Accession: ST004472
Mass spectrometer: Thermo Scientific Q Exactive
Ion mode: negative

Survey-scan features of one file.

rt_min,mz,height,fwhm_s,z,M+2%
14.17,448.003,6.5e5,11,-,-
14.17,413.170,6.3e5,12,-,-
14.17,579.026,5.4e5,6,-,-
14.17,524.937,5.3e5,7,-,-
14.17,120.016,5.1e5,21,-,-
14.17,297.106,5.0e5,6,-,-
14.17,585.046,4.3e5,6,-,-
14.17,180.041,4.1e5,24,1,-
14.17,180.037,4.0e5,21,1,-
14.17,540.968,4.0e5,7,-,-
14.17,292.019,3.4e5,4,-,-
14.17,261.059,3.2e5,6,-,-
14.17,181.035,3.0e5,18,-,-
14.17,120.020,3.0e5,18,-,-
14.17,598.953,2.9e5,7,-,-
14.17,607.028,2.9e5,7,-,-
14.17,546.074,2.8e5,7,-,-
14.17,289.010,2.4e5,6,-,-
14.17,200.945,2.1e5,7,-,-
14.17,204.970,1.9e5,6,-,-
14.17,265.074,1.9e5,18,-,-
14.17,347.045,1.9e5,16,-,-
14.17,113.024,1.6e5,11,-,-
14.17,448.018,1.5e5,8,-,-
14.17,76.970,1.5e5,11,-,-
14.17,176.044,1.5e5,7,-,-
14.17,696.931,1.3e5,6,-,-
14.17,214.033,1.2e5,9,-,-
14.17,262.032,1.0e5,7,-,-
14.20,606.940,5.4e5,7,-,-
14.20,300.001,5.1e5,7,-,-
14.20,601.008,4.3e5,6,-,-
14.20,688.944,4.2e5,8,-,-
14.20,303.011,3.7e5,7,-,-
14.20,197.048,3.1e5,23,-,-
14.20,680.957,3.1e5,12,-,-
14.20,121.014,3.1e5,24,-,-
14.20,236.015,3.0e5,8,-,-
14.20,156.028,2.5e5,8,-,-
14.20,568.984,2.4e5,10,-,-
14.20,548.956,2.2e5,5,-,-
14.20,622.990,2.2e5,7,-,-
14.20,629.010,2.1e5,7,-,-
14.20,286.973,2.0e5,7,-,-
14.20,318.017,1.8e5,8,-,-
14.20,137.027,1.6e5,11,-,-
14.20,203.032,1.4e5,5,-,-
14.20,584.958,1.3e5,7,-,-
14.20,119.058,1.1e5,21,-,-
14.22,524.994,7.2e5,12,-,-
14.22,664.982,5.8e5,11,-,-
14.22,368.976,3.6e5,7,-,-
14.22,258.047,2.9e5,10,-,-
14.22,606.997,2.4e5,8,-,-
14.22,166.983,2.0e5,15,-,-
14.22,224.999,1.7e5,5,-,-
14.22,762.960,1.6e5,11,-,-
14.22,495.173,1.5e5,10,-,-
14.22,282.057,1.5e5,8,-,-
14.24,447.062,7.5e5,9,-,-
14.24,425.080,7.2e5,14,1,-
14.24,746.985,4.1e5,7,-,-
14.24,318.068,3.7e5,14,-,-
14.24,191.019,3.7e5,15,-,-
14.24,770.947,3.4e5,7,-,-
14.24,530.005,3.4e5,10,-,-
14.24,410.061,2.8e5,10,-,-
14.24,828.987,2.7e5,5,-,-
14.24,435.151,2.7e5,7,-,-
14.24,450.980,2.5e5,12,-,-
14.24,582.896,2.1e5,13,-,-
14.26,353.149,5.2e5,12,-,-
14.26,478.911,3.6e5,8,-,-
14.26,560.914,2.8e5,7,-,-
14.26,432.045,2.6e5,8,-,-
14.26,642.918,2.5e5,7,-,-
14.26,300.930,2.4e5,12,-,-
14.26,724.921,2.2e5,7,-,-
14.26,612.009,1.9e5,13,-,-
14.29,122.022,5.5e5,34,-,-
14.29,396.908,4.4e5,12,-,-
14.29,294.983,2.7e5,4,-,-
14.29,400.071,2.1e5,17,-,-
14.31,198.917,8.5e5,12,-,-
14.31,142.996,8.2e5,34,-,-
14.31,314.905,5.2e5,9,-,-
14.31,268.041,2.9e5,12,-,-
14.31,273.001,2.8e5,7,-,-
14.33,841.095,8.1e5,12,-,-
14.33,509.448,4.9e5,11,-,-
14.33,614.019,4.7e5,8,-,-
14.33,509.989,4.7e5,25,-,-
14.33,265.042,4.3e5,18,-,-
14.33,669.911,4.2e5,8,-,-
14.33,742.066,4.2e5,5,-,-
14.33,693.064,4.0e5,7,-,-
14.33,178.897,3.8e5,16,-,-
14.33,764.049,3.8e5,5,-,-
14.33,302.902,3.7e5,13,-,-
14.33,647.929,3.5e5,7,-,-
14.33,176.935,3.5e5,9,-,-
14.33,692.889,3.4e5,11,-,-
14.33,599.937,3.3e5,11,-,-
14.33,258.913,3.3e5,9,-,-
14.33,923.097,3.2e5,5,-,-
14.33,439.523,3.1e5,7,-,-
14.33,609.960,3.1e5,5,-,-
14.33,795.960,3.0e5,12,-,-
14.33,643.986,2.7e5,5,-,-
14.33,283.028,2.7e5,11,-,-
14.33,671.081,2.7e5,7,-,-
14.33,565.925,2.1e5,5,-,-
14.33,340.916,2.0e5,15,-,-
14.33,507.904,1.7e5,8,-,-
14.33,141.123,1.6e5,13,-,-
14.35,713.958,8.1e5,16,-,-
14.35,440.872,7.9e5,12,-,-
14.35,708.945,7.8e5,21,-,-
14.35,480.023,7.5e5,9,-,-
14.35,386.942,6.8e5,16,-,-
14.35,573.018,6.1e5,8,-,-
14.35,358.869,6.1e5,11,-,-
14.35,468.446,5.9e5,7,-,-
14.35,458.000,5.9e5,7,-,-
14.35,336.887,5.7e5,9,-,-
14.35,418.890,5.6e5,13,-,-
14.35,522.875,5.1e5,13,-,-
14.35,521.025,5.0e5,12,-,-
14.35,547.944,4.9e5,9,-,-
14.35,198.975,4.9e5,35,-,-
14.35,532.015,4.9e5,7,-,-
14.35,141.965,4.4e5,16,-,-
14.35,500.893,4.3e5,11,-,-
14.35,154.928,4.2e5,15,-,-
14.35,343.982,4.1e5,16,-,-
14.35,775.066,3.7e5,11,-,-
14.35,462.854,3.6e5,8,-,-
14.35,768.883,3.5e5,11,-,-
14.35,562.026,3.5e5,8,-,-
14.35,640.939,3.4e5,12,-,-
14.35,603.028,3.4e5,5,-,-
14.35,293.486,2.9e5,8,-,-
14.35,295.004,2.9e5,7,-,-
14.35,591.451,2.9e5,12,-,-
14.35,648.842,2.6e5,9,-,-
14.35,632.453,2.5e5,9,-,-
14.35,708.862,2.5e5,7,-,-
14.35,872.868,2.1e5,7,-,-
14.35,427.445,1.7e5,8,-,-
14.38,238.910,8.2e5,13,-,-
14.38,98.974,5.2e5,15,-,-
14.38,774.892,4.4e5,15,-,-
14.38,263.475,4.4e5,9,-,-
14.38,220.899,4.3e5,12,-,-
14.38,457.954,4.2e5,15,-,-
14.38,160.962,4.2e5,19,-,-
14.38,686.880,4.1e5,11,-,-
14.38,487.923,3.9e5,12,-,-
14.38,280.921,3.5e5,11,-,-
14.38,283.110,3.0e5,17,-,-
14.38,252.490,3.0e5,8,-,-
14.38,550.449,2.6e5,15,-,-
14.38,74.024,2.5e5,7,-,-
14.38,136.051,2.5e5,8,-,-
14.38,610.885,2.3e5,11,-,-
14.38,627.947,2.2e5,21,-,-
14.40,604.877,5.8e5,13,-,-
14.40,73.029,5.2e5,47,-,-
14.40,561.481,3.6e5,11,-,-
14.40,476.932,3.5e5,7,-,-
14.40,626.859,3.5e5,11,-,-
14.40,730.844,3.1e5,11,-,-
14.40,438.478,2.4e5,13,-,-
14.42,97.000,8.5e5,17,-,-
14.42,611.973,8.0e5,21,-,-
14.42,588.945,5.5e5,13,-,-
14.42,517.934,3.9e5,12,-,-
14.42,509.947,3.8e5,13,-,-
14.42,179.049,3.8e5,11,-,-
14.42,790.949,3.7e5,15,-,-
14.42,544.856,3.6e5,11,-,-
14.42,479.479,3.6e5,12,-,-
14.42,540.458,2.9e5,16,-,-
14.42,681.940,2.6e5,15,-,-
14.42,484.835,2.5e5,7,-,-
14.42,744.963,1.6e5,15,-,-
14.42,364.740,1.6e5,15,-,-
14.42,212.090,1.3e5,23,-,-
14.44,662.962,8.4e5,13,-,-
14.44,730.927,8.1e5,19,-,-
14.44,498.956,7.2e5,16,-,-
14.44,591.949,6.2e5,13,-,-
14.44,424.981,6.0e5,19,-,-
14.44,610.928,5.5e5,11,-,-
14.44,469.358,5.4e5,9,-,-
14.44,856.894,5.3e5,12,-,-
14.44,834.913,4.8e5,12,-,-
14.44,629.948,3.8e5,16,-,-
14.44,775.969,3.8e5,12,-,-
14.44,722.941,3.3e5,9,-,-
14.44,836.945,3.2e5,13,-,-
14.44,754.944,2.8e5,9,-,-
14.44,80.963,2.6e5,13,-,-
14.44,670.949,2.6e5,13,-,-
14.44,763.943,1.4e5,9,-,-
14.44,365.185,1.3e5,8,-,-
14.44,938.896,1.1e5,11,-,-
14.46,569.926,4.6e5,11,-,-
14.46,894.932,4.4e5,8,-,-
14.46,727.477,4.1e5,13,-,-
14.46,651.929,3.5e5,11,-,-
14.49,562.971,8.0e5,13,-,-
14.49,673.952,6.6e5,13,-,-
14.49,812.930,5.6e5,19,-,-
14.49,652.960,5.6e5,11,-,-
14.49,284.962,5.4e5,23,-,-
14.49,521.969,4.2e5,17,-,-
14.49,763.984,3.8e5,5,-,-
14.49,612.974,3.8e5,11,-,-
14.49,520.481,3.3e5,8,-,-
14.49,633.453,2.9e5,15,2,-
14.49,602.483,2.9e5,16,-,-
14.49,849.940,2.7e5,9,-,-
14.49,808.940,1.9e5,7,-,-
14.49,643.486,1.7e5,9,-,-
14.49,608.990,1.4e5,5,-,-
14.49,627.975,1.3e5,5,-,-
14.49,265.016,1.2e5,11,-,-
14.51,280.978,8.2e5,48,-,-
14.51,808.979,7.6e5,36,-,-
14.51,487.001,7.3e5,21,-,-
14.51,755.956,5.8e5,11,-,-
14.51,448.968,4.2e5,16,-,-
14.51,734.961,4.2e5,12,-,-
14.51,633.494,3.9e5,12,-,-
14.51,592.493,3.2e5,8,-,-
14.51,804.986,3.1e5,9,-,-
14.51,282.803,2.8e5,17,-,-
14.51,804.944,2.7e5,11,-,-
14.51,74.024,2.7e5,7,-,-
14.51,201.020,2.4e5,25,-,-
14.51,674.456,2.4e5,8,-,-
14.51,568.984,1.5e5,14,-,-
14.51,857.969,1.5e5,17,-,-
14.53,570.986,5.1e5,5,-,-
14.53,856.977,5.0e5,12,-,-
14.53,569.006,4.9e5,37,-,-
14.53,526.987,4.3e5,11,-,-
14.53,918.978,3.9e5,16,-,-
14.53,227.086,3.3e5,34,-,-
14.53,976.934,3.0e5,13,-,-
14.53,738.960,3.0e5,12,-,-
14.53,837.958,2.8e5,13,-,-
14.53,592.451,1.4e5,8,-,-
14.55,82.003,5.6e5,25,-,-
14.55,604.473,4.7e5,11,-,-
14.55,836.977,4.6e5,16,-,-
14.55,532.981,3.6e5,11,-,-
14.55,746.983,3.5e5,13,-,-
14.55,845.986,3.3e5,9,-,-
14.55,816.967,3.2e5,7,-,-
14.55,703.963,3.1e5,17,-,-
14.55,861.962,3.1e5,25,-,-
14.55,529.986,2.0e5,18,-,-
14.55,563.472,1.3e5,9,-,-
14.57,817.007,4.2e5,7,-,-
14.60,616.496,5.7e5,13,-,-
14.60,144.024,4.6e5,23,-,-
14.60,550.627,3.3e5,7,-,-
14.60,779.960,2.6e5,33,-,-
14.60,138.020,2.5e5,9,-,-
14.60,776.507,2.5e5,17,-,-
14.60,305.856,2.3e5,24,-,-
14.62,920.084,6.4e5,9,-,-
14.62,570.091,5.5e5,11,-,-
14.62,768.480,4.5e5,21,-,-
14.62,899.009,3.8e5,8,-,-
14.62,652.012,3.2e5,7,-,-
14.62,690.993,3.0e5,15,-,-
14.62,466.023,2.8e5,8,-,-
14.62,488.088,2.7e5,8,-,-
14.62,149.055,2.6e5,9,-,-
14.62,204.988,2.5e5,7,-,-
14.62,488.983,1.9e5,33,-,-
14.62,817.506,1.5e5,16,-,-
14.62,374.004,1.4e5,19,-,-
14.64,838.082,8.4e5,12,1,-
14.64,122.985,7.1e5,11,-,-
14.64,444.041,4.5e5,8,-,-
14.64,694.004,4.3e5,12,-,-
14.64,526.044,4.2e5,5,-,-
14.64,286.991,3.7e5,7,-,-
14.64,221.030,3.5e5,11,-,-
14.66,754.973,6.0e5,40,-,-
14.66,533.990,6.0e5,31,-,-
14.66,128.004,3.1e5,17,-,-
14.66,375.179,2.2e5,11,-,-
14.66,608.046,1.7e5,11,-,-
14.66,570.008,1.2e5,8,-,-
14.66,282.806,1.2e5,9,-,-
14.66,125.993,1.2e5,24,-,-
14.68,767.979,7.1e5,31,-,-
14.68,733.012,4.2e5,13,1,-
14.68,633.535,3.5e5,8,-,-
14.68,820.961,2.7e5,21,-,-
14.68,325.086,1.6e5,12,-,-
14.71,849.981,6.8e5,29,-,-
14.71,764.026,4.8e5,8,-,-
14.71,551.437,4.7e5,8,-,-
14.71,814.017,3.5e5,24,-,-
14.71,858.511,2.9e5,11,-,-
14.71,181.034,2.4e5,5,-,-
14.71,787.987,1.6e5,24,-,-
14.71,126.905,1.5e5,25,-,-
14.71,511.026,1.3e5,16,-,-
14.73,846.028,6.6e5,11,-,-
14.73,141.965,5.9e5,11,-,-
14.73,82.003,5.6e5,15,-,-
14.73,791.980,3.3e5,13,-,-
14.75,797.000,7.7e5,20,-,-
14.75,809.482,4.8e5,5,-,-
14.75,961.002,4.7e5,7,-,-
14.75,686.476,4.2e5,15,-,-
14.75,429.023,1.3e5,11,-,-
14.77,887.030,4.8e5,19,-,-
14.77,718.046,4.3e5,12,-,-
14.77,879.962,3.4e5,19,-,-
14.77,961.503,2.5e5,16,-,-
14.80,444.984,6.2e5,54,-,-
14.80,411.990,5.4e5,16,-,-
14.80,817.008,5.3e5,11,-,-
14.80,890.982,5.3e5,28,-,-
14.80,776.007,4.4e5,17,-,-
14.80,977.019,3.8e5,31,-,-
14.80,306.198,3.1e5,12,-,-
14.80,750.980,2.9e5,9,-,-
14.80,781.002,1.7e5,9,-,-
14.82,144.024,5.1e5,17,-,-
14.82,258.047,1.4e5,17,-,-
14.82,196.994,1.3e5,8,-,-
14.84,101.060,3.1e5,9,-,-
14.84,860.995,2.8e5,13,-,-
14.84,949.017,1.6e5,9,-,-
14.84,104.035,1.1e5,11,-,-
14.86,143.023,8.2e5,62,-,-
14.86,739.499,5.3e5,26,-,-
14.86,821.503,4.6e5,5,-,-
14.86,902.960,4.5e5,8,-,-
14.86,969.032,3.8e5,12,-,-
14.86,390.000,3.7e5,23,-,-
14.86,928.031,3.4e5,11,-,-
14.86,933.027,2.5e5,12,-,-
14.86,149.055,2.1e5,11,-,-
14.86,534.492,1.5e5,13,-,-
14.89,931.982,4.8e5,11,-,-
14.89,823.007,4.6e5,7,-,-
14.89,562.971,4.4e5,8,-,-
14.89,805.027,4.0e5,28,-,-
14.89,225.994,3.0e5,11,-,-
14.89,972.982,2.9e5,19,-,-
14.89,592.028,2.6e5,22,-,-
14.89,70.577,1.2e5,31,-,-
14.91,201.020,1.6e5,15,-,-
14.91,387.785,1.6e5,41,-,-
14.93,469.361,7.3e5,9,-,-
14.93,82.003,5.4e5,8,-,-
14.93,551.454,4.6e5,13,-,-
14.93,633.553,2.5e5,20,-,-
14.95,735.006,3.6e5,9,-,-
14.95,138.020,3.1e5,10,-,-
14.95,844.961,3.0e5,9,-,-
14.95,429.024,1.3e5,8,-,-
14.97,687.019,5.4e5,9,-,-
14.97,778.991,3.8e5,8,-,-
14.97,255.233,1.4e5,9,-,-
15.00,126.905,2.8e5,5,-,-
15.00,121.014,1.6e5,12,-,-
15.00,203.032,1.2e5,5,-,-
15.02,209.004,8.3e5,65,-,-
15.02,632.526,4.2e5,8,-,-
15.02,851.526,3.3e5,10,-,-
15.02,714.426,3.1e5,8,-,-
15.02,604.474,1.4e5,6,-,-
15.02,388.278,1.1e5,8,-,-
15.02,550.617,6.8e5,11,-,-
15.02,308.031,6.3e5,9,-,-
15.02,155.032,3.5e5,24,-,-
15.02,856.978,3.0e5,1,-,-
15.02,717.015,1.7e5,10,-,-
15.02,715.661,1.5e5,8,-,-
15.02,97.026,1.5e5,33,-,-
15.02,85.595,1.3e5,7,-,-
15.02,577.548,1.3e5,16,-,-
15.03,633.494,3.1e5,2,-,-
15.03,646.017,3.8e5,2,-,-
15.03,861.964,1.4e5,3,-,-
15.03,318.068,1.4e5,3,-,-
15.04,961.505,2.2e5,1,-,-
15.04,715.639,1.6e5,2,-,-
15.04,493.993,6.3e5,11,-,-
